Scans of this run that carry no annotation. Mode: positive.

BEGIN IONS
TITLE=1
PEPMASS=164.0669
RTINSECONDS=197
72.081 10
81.945 7
82.014 13
100.025 100
116.966 6
117.966 10
118.035 25
123.040 14
128.081 13
139.982 6
140.030 6
140.982 21
141.025 49
164.070 6
END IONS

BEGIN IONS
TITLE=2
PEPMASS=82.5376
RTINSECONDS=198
55.055 100
56.965 47
71.030 59
80.035 8
END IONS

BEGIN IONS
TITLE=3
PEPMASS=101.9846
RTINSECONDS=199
56.965 100
70.013 13
79.018 50
88.024 27
END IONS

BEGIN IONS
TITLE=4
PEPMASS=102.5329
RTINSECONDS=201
56.965 100
70.013 11
79.018 47
88.023 19
END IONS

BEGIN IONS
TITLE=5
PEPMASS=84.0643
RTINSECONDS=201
56.050 100
57.071 31
END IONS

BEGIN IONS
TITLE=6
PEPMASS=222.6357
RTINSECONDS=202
72.081 25
158.970 7
174.985 4
176.980 100
181.986 7
194.991 14
199.996 71
212.095 2
END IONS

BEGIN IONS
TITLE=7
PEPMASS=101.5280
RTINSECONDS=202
56.965 100
70.013 19
79.018 55
88.023 15
END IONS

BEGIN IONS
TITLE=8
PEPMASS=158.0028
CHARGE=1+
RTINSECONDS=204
56.965 4
78.997 23
97.008 67
106.992 60
112.076 2
120.024 4
125.002 100
130.008 8
148.018 8
158.003 3
END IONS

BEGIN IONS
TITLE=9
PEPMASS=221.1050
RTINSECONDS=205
90.977 32
156.974 11
174.985 100
179.990 8
198.001 43
END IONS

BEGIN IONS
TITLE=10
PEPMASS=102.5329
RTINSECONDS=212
56.965 100
70.013 12
79.018 41
88.023 20
END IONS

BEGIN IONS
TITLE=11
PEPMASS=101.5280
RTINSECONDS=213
56.965 100
70.013 18
79.018 55
88.023 16
END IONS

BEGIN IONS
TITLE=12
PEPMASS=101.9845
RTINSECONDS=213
56.965 100
70.013 12
79.018 48
88.023 25
END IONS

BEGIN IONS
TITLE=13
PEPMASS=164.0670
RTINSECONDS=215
56.965 8
70.946 3
72.081 6
82.014 16
84.960 6
100.025 100
116.966 3
117.966 9
118.035 21
123.040 13
140.030 7
140.982 12
141.025 40
141.050 3
END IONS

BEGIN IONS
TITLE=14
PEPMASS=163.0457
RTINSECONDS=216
56.966 3
80.945 20
84.960 9
98.956 6
105.034 2
116.966 38
122.019 6
138.034 8
139.982 67
140.030 100
163.046 45
END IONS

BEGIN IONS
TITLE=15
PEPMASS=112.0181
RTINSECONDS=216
56.965 61
61.040 26
67.055 5
68.008 43
70.942 7
77.013 83
86.018 39
89.002 100
89.023 6
96.915 4
98.008 64
END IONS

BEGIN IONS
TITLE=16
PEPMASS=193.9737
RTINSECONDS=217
56.966 2
58.066 27
107.049 19
135.044 100
END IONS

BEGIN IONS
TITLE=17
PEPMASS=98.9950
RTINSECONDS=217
53.039 3
56.965 100
71.050 4
71.061 5
81.045 3
81.071 12
87.004 12
END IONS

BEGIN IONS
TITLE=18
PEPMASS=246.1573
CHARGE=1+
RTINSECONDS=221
84.960 15
137.963 4
178.119 9
193.947 7
194.945 5
204.927 14
205.131 100
222.900 4
END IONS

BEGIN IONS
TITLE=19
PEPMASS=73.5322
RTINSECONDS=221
53.835 5
55.055 7
56.050 100
56.058 21
57.034 43
57.071 7
69.273 5
END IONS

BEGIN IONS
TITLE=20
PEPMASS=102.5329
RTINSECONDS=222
56.965 100
70.013 12
79.018 41
88.024 23
END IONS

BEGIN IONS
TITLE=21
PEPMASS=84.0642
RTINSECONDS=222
56.050 100
57.071 8
67.055 3
71.019 7
END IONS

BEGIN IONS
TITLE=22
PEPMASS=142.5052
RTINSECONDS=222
56.943 5
60.958 11
60.987 5
72.938 3
78.998 12
97.008 30
102.013 9
113.964 7
120.024 100
END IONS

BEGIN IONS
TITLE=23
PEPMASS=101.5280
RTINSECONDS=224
56.965 100
70.013 20
79.018 56
88.024 16
END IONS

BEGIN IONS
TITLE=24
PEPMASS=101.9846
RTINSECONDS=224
56.965 100
70.013 12
79.018 48
88.023 24
END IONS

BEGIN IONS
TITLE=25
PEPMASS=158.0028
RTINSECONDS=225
56.965 4
60.987 2
78.997 22
97.008 64
106.992 58
112.076 3
112.112 2
120.024 4
125.002 100
130.008 8
148.018 8
158.003 3
END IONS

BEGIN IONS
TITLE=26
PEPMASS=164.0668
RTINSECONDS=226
82.014 16
91.055 3
100.025 100
102.092 3
116.966 3
117.966 8
118.035 18
120.102 3
123.040 13
140.030 6
140.982 12
141.025 40
141.051 7
164.070 6
END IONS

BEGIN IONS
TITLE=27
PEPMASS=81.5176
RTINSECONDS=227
50.019 3
50.899 3
56.965 100
58.505 4
67.510 17
72.836 4
76.516 12
END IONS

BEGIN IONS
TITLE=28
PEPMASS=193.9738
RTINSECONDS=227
58.066 27
107.049 19
135.044 100
END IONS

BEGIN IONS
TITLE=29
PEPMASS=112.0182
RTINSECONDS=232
56.965 53
60.997 4
61.040 22
68.008 28
70.065 7
77.013 90
84.045 4
84.081 4
86.018 20
89.002 100
98.008 39
109.034 4
END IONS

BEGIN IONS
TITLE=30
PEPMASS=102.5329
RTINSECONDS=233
56.965 100
70.013 10
79.018 43
88.024 25
END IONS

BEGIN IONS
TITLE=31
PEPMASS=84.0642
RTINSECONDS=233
56.050 100
57.070 3
69.058 3
END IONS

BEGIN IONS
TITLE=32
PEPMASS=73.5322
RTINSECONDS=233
52.917 6
53.817 5
55.055 8
56.050 100
56.058 21
57.034 48
57.071 6
71.030 9
71.586 9
END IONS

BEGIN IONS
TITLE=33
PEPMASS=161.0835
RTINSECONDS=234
56.965 26
60.958 11
69.070 4
78.950 4
84.960 15
97.991 4
105.070 5
113.964 5
114.971 6
119.957 3
120.023 5
133.101 3
137.987 24
138.034 100
END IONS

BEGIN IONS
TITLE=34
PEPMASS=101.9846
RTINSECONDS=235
56.965 100
70.013 13
79.018 53
88.023 26
END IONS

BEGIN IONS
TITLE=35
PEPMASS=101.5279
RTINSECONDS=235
56.965 100
70.013 19
79.018 56
88.023 15
END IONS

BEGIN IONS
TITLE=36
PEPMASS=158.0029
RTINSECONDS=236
56.965 4
60.987 2
78.998 22
97.008 64
106.992 59
112.076 3
112.112 3
120.024 5
125.003 100
130.008 10
148.018 11
158.003 4
END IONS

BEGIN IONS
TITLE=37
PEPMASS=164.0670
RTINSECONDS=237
56.966 3
82.014 19
84.960 3
100.025 100
117.967 5
118.035 23
118.065 3
123.040 16
139.982 2
140.030 8
140.982 14
141.025 44
141.051 2
164.070 6
END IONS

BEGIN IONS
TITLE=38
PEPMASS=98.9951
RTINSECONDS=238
56.965 100
57.034 4
71.050 14
71.061 5
72.045 4
81.045 4
81.071 5
END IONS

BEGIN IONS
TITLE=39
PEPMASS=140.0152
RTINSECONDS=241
56.966 29
74.097 100
80.946 3
94.066 2
114.089 8
116.965 14
116.972 7
END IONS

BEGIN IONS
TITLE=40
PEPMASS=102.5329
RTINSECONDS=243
56.965 100
70.013 18
79.018 49
88.024 29
END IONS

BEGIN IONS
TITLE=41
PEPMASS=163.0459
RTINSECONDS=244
76.928 2
80.946 16
84.960 7
98.956 3
105.034 4
116.966 25
122.019 7
138.034 7
139.982 49
140.030 100
163.046 48
END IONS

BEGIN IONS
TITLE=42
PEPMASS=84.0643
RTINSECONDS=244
56.050 100
67.055 3
END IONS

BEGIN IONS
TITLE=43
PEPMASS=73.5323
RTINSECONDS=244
56.050 100
57.034 40
59.606 5
71.030 5
71.553 8
END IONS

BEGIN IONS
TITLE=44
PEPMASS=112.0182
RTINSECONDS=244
56.965 45
61.040 21
68.008 30
77.013 100
79.997 6
84.081 7
86.019 44
89.002 53
98.008 59
100.029 7
END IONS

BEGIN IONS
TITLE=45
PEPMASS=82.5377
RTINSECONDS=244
55.055 86
56.965 100
62.042 21
66.041 19
71.030 40
END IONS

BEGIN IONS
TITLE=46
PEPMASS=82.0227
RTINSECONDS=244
56.965 100
71.030 3
79.018 5
END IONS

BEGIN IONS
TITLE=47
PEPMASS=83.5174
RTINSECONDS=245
55.055 16
56.050 100
67.055 14
END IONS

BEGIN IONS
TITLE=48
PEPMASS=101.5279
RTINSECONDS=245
56.965 100
70.013 19
79.018 54
88.023 15
END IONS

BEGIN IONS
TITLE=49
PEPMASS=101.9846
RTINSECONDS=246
56.965 100
70.013 16
79.018 63
88.024 29
END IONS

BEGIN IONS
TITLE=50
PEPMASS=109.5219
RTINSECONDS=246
67.055 2
72.938 4
77.999 14
86.007 3
87.004 100
90.948 3
96.010 11
END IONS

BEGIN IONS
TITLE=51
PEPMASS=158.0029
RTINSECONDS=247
56.965 5
78.998 23
97.008 71
106.992 60
112.076 3
112.112 4
113.060 2
120.024 7
125.003 100
130.008 10
148.018 11
158.003 3
END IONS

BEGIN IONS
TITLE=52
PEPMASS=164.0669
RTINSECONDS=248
56.965 3
82.014 17
100.025 100
116.966 2
118.035 27
123.040 17
136.076 3
139.983 3
140.030 9
140.982 10
141.025 37
141.051 3
164.069 4
END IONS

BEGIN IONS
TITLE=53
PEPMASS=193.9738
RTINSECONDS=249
58.066 28
107.049 18
135.044 100
END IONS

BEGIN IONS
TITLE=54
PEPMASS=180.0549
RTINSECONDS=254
54.035 4
56.965 100
97.992 26
116.002 14
139.018 2
156.974 2
174.985 19
END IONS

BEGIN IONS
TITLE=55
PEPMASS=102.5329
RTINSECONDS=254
56.965 100
70.013 11
79.018 46
88.024 22
END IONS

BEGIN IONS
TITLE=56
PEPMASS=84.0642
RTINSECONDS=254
56.050 100
57.070 4
67.055 3
END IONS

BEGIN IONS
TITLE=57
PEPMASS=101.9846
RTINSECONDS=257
56.965 100
70.013 15
79.018 50
88.024 23
END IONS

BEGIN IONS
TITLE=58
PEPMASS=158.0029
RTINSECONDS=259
56.965 5
78.998 27
97.008 69
106.992 60
112.076 4
112.112 5
113.060 2
120.023 8
125.003 100
130.008 13
148.018 11
158.003 3
END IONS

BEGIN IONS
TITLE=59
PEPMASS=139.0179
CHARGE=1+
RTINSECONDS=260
52.888 2
56.410 2
56.965 100
70.837 11
71.607 3
97.878 3
97.992 12
133.636 3
END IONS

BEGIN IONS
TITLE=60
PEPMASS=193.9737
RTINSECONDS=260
58.066 26
107.049 19
135.044 100
END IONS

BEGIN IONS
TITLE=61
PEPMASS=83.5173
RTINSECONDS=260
54.655 11
55.055 14
56.050 100
END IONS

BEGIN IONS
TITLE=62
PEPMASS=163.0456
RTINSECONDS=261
76.928 3
80.945 16
84.960 7
98.956 3
105.034 14
116.966 23
122.019 6
138.034 8
139.982 43
140.030 100
145.065 3
163.046 54
END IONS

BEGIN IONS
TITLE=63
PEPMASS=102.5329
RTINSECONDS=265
56.965 100
70.013 10
79.018 48
88.023 22
END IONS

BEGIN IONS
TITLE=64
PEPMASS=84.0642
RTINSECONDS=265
56.050 100
57.070 3
END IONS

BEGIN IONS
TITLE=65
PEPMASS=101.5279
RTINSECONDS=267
56.965 100
70.013 19
79.018 53
88.023 16
END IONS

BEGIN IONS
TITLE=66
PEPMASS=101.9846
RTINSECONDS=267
56.965 100
70.013 15
79.018 53
88.023 23
END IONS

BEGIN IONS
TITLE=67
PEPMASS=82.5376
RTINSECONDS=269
55.055 100
56.050 28
56.965 94
END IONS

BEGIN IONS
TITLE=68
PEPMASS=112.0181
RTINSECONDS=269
56.966 71
59.003 6
61.040 30
68.008 40
74.976 5
77.013 100
84.081 9
86.018 32
87.958 5
89.002 89
98.007 45
END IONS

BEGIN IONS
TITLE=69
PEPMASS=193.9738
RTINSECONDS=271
56.965 2
58.066 26
107.049 17
135.044 100
END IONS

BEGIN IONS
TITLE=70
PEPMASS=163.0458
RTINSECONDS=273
76.928 3
80.946 8
84.960 6
98.956 3
105.034 17
116.966 14
122.019 7
138.034 6
139.982 30
140.030 100
163.046 55
END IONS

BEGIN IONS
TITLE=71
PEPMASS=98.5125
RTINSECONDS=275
56.965 100
70.066 3
END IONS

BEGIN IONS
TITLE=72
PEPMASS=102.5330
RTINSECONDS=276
56.965 100
70.013 17
79.018 41
88.024 23
END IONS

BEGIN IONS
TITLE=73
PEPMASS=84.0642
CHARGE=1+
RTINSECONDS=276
55.055 3
56.050 100
67.055 4
69.058 2
END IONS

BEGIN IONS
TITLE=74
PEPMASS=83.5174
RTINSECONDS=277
56.050 100
71.631 16
71.634 23
END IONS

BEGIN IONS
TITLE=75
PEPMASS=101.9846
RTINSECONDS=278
56.965 100
70.013 13
79.018 47
88.023 25
END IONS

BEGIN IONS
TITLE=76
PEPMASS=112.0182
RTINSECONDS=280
56.050 5
56.965 59
58.962 5
61.040 26
68.008 26
77.013 89
81.091 5
86.018 31
88.005 8
89.002 100
98.008 38
100.029 7
END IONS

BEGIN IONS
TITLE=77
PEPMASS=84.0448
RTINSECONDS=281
56.050 20
84.045 100
END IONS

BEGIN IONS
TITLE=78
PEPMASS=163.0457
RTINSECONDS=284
56.965 2
57.071 2
80.946 9
84.960 5
98.956 2
105.034 5
116.966 11
122.019 6
138.034 9
139.982 24
140.030 100
163.046 52
END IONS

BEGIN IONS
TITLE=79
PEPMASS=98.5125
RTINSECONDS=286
56.965 100
END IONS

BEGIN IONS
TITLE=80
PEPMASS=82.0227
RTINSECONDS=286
56.965 100
58.505 6
66.677 2
67.511 14
70.445 11
70.449 5
72.155 2
76.516 5
END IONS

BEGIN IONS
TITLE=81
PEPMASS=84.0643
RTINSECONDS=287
56.050 100
END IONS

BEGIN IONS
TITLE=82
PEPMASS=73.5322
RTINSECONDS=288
56.050 100
57.034 46
57.254 6
59.391 7
END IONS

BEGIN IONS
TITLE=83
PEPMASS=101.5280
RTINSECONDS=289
56.965 100
70.013 19
79.018 54
88.023 16
END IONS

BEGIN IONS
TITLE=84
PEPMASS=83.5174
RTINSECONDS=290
52.882 19
56.050 100
66.154 18
67.804 21
71.795 43
76.656 22
END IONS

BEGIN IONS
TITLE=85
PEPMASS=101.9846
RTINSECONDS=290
56.965 100
70.013 12
79.018 45
88.024 23
END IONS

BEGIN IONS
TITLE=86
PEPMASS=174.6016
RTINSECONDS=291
56.965 16
58.961 18
84.960 100
92.950 37
99.987 15
102.970 12
113.964 24
122.019 15
141.959 14
148.088 14
150.014 10
151.018 11
159.969 13
163.093 15
END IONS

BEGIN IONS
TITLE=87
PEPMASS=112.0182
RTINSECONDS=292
50.951 5
52.077 5
56.965 33
61.040 13
68.008 25
70.952 21
77.013 100
86.019 27
89.002 65
91.024 7
95.024 5
98.008 51
END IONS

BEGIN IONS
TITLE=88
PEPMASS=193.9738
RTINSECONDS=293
58.066 26
107.049 16
135.044 100
176.070 2
END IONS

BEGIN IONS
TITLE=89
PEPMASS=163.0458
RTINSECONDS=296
80.946 7
84.960 5
98.956 3
105.034 4
116.966 13
122.019 6
138.034 7
139.982 25
140.030 100
163.046 50
END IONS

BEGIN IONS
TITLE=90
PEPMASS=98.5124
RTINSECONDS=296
56.965 100
70.066 3
END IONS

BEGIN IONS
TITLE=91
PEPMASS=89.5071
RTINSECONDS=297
61.029 16
70.066 4
72.045 5
72.081 100
END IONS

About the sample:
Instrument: Q Exactive Plus
Study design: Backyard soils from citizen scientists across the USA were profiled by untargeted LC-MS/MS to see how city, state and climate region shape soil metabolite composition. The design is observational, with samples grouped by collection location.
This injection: material: backyard soil; setting: city: Binger; state: OK; extract: methanol/dichloromethane/ethyl acetate/acetonitrile 1:1:1:1; method: C18 reverse phase, positive mode, Q Exactive Plus
Title: Universtiy of Oklahoma USA soils 2019
